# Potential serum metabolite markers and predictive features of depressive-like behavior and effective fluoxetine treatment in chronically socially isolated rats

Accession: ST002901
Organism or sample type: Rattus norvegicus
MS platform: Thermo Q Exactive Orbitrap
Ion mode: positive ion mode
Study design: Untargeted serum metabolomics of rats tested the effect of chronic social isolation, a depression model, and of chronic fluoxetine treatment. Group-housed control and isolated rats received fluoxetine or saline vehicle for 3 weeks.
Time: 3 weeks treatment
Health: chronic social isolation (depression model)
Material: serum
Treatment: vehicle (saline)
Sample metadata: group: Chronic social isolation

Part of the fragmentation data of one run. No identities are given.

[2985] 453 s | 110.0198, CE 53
Product m/z	I
91.9497	1000
69.8909	579
69.0450	640

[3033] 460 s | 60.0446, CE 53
Product m/z	I
60.0812	102
60.0560	127
60.0449	1000

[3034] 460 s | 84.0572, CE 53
Product m/z	I
82.0666	97
74.0968	177
56.0500	1000

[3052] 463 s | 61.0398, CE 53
Product m/z	I
61.0401	1000

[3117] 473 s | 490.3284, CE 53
Product m/z	I
490.3321	1000
245.0223	157
166.8245	152
137.0815	154
134.9862	153
98.9845	210
91.9512	308
67.0544	173
55.0547	174

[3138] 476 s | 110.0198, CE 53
Product m/z	I
90.9478	1000
71.9449	646
63.9750	570

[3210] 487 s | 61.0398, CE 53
Product m/z	I
61.0401	1000

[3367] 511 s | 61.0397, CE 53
Product m/z	I
61.0846	34
61.0781	5
61.0401	1000

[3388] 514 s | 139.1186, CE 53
Product m/z	I
139.1196	31
92.1105	1000
91.9513	29

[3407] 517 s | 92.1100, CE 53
Product m/z	I
92.1105	1000
85.0755	25
74.0868	75
61.0648	32
56.0127	28
52.0186	45

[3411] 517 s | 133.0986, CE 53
Product m/z	I
87.1000	1000
86.0967	225

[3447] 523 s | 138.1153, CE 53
Product m/z	I
92.1105	1000
91.9507	499
91.1072	571
51.9382	190

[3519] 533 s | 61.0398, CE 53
Product m/z	I
61.0849	6
61.0401	1000

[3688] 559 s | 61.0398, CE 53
Product m/z	I
61.0401	1000
61.0111	100
60.8961	6

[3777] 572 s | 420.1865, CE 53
Product m/z	I
327.4186	1000
169.6013	854
154.1125	748
80.9691	753
77.2621	795
72.6259	704

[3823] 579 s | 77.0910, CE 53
Product m/z	I
77.0915	541
61.0648	390
60.0570	75
59.0681	1000
57.0525	31

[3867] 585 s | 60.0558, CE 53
Product m/z	I
60.0812	22
60.0561	1000

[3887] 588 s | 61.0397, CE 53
Product m/z	I
61.0401	1000
56.9838	8

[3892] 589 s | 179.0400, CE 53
Product m/z	I
154.1018	262
153.9515	248
136.0225	430
125.0157	1000

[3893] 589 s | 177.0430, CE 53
Product m/z	I
138.8330	650
124.7499	748
91.9541	641
91.9490	1000
81.3761	628
80.7332	540
60.8231	513
60.1403	607
51.2319	604

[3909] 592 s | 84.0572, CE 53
Product m/z	I
66.4282	208
64.4068	241
63.3230	218
56.0499	1000

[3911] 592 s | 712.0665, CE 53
Product m/z	I
567.8414	939
233.7860	795
113.0479	573
91.9524	1000

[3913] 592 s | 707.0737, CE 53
Product m/z	I
254.8636	1000
150.3594	945
132.7369	980
97.5562	956
86.1325	883
51.3375	730

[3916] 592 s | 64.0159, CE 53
Product m/z	I
64.0187	1000

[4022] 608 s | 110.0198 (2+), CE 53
Product m/z	I
151.6683	481
142.6939	488
128.0793	424
113.9640	513
87.0044	1000
72.9375	464
61.9966	343
51.9194	353

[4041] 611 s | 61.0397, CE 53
Product m/z	I
61.0401	1000
59.1861	10

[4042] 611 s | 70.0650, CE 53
Product m/z	I
70.0654	1000
68.0498	20

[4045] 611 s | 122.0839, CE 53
Product m/z	I
122.0848	141
75.0759	1000

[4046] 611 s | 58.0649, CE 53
Product m/z	I
54.7483	1000

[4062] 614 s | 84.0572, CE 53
Product m/z	I
78.2239	221
69.1093	214
56.0499	1000

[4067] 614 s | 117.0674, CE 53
Product m/z	I
71.0687	1000
70.0654	278
59.0733	30
58.0655	60

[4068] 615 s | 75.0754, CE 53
Product m/z	I
75.0759	1000
73.0602	13

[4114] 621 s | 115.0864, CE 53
Product m/z	I
70.0654	1000

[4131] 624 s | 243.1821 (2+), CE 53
Product m/z	I
426.2552	21
424.3057	30
302.1967	158
243.1841	146
128.1075	34
123.1171	237
103.0953	26
102.0916	1000
95.0858	59
93.0704	22
85.0652	23
84.0810	530
81.0701	423
79.0546	147
69.0702	35
67.0546	67
62.0604	125
58.0655	190
57.0703	38
55.0546	45

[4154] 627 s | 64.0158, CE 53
Product m/z	I
64.0186	1000
61.8183	620
61.0111	745
58.8927	688
56.6676	620
56.5121	674

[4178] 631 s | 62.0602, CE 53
Product m/z	I
62.0604	1000
53.0256	24

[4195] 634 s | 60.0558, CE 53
Product m/z	I
60.0812	68
60.0561	1000

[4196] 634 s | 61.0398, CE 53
Product m/z	I
61.0401	1000
58.0662	14
51.9732	13

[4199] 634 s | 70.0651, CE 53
Product m/z	I
70.0654	1000
68.0499	25

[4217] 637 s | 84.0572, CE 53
Product m/z	I
56.0499	1000
53.4248	219
52.6352	207

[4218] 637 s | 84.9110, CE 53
Product m/z	I
84.9115	1000

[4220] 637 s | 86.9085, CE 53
Product m/z	I
86.9089	1000

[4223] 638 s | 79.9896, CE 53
Product m/z	I
77.2511	1000
69.2376	879
57.7249	799
53.0028	778

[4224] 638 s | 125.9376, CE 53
Product m/z	I
84.9115	1000

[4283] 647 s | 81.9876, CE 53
Product m/z	I
56.7738	844
55.7012	767
55.0376	1000

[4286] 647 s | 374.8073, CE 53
Product m/z	I
166.1097	523
131.1211	542
107.1423	443
91.9501	1000

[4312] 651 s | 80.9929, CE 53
Product m/z	I
79.0219	34
54.0344	1000
53.9979	134

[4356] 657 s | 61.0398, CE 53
Product m/z	I
61.0846	35
61.0400	1000

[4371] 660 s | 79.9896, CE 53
Product m/z	I
76.0165	954
74.9645	903
58.3328	1000
57.1214	793
55.1743	896
54.3897	760
53.0669	911

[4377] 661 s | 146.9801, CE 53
Product m/z	I
141.2383	124
123.9647	458
101.0173	169
73.2212	103
71.7985	108
68.2744	104
65.8705	108
64.9276	1000
56.7271	94
50.4479	89

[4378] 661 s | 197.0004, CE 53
Product m/z	I
161.5667	499
152.4903	518
88.9759	650
85.4888	533
81.1877	502
79.3249	583
73.4654	488
72.9372	1000
72.4732	536
69.6609	439
54.5916	461
50.2604	408
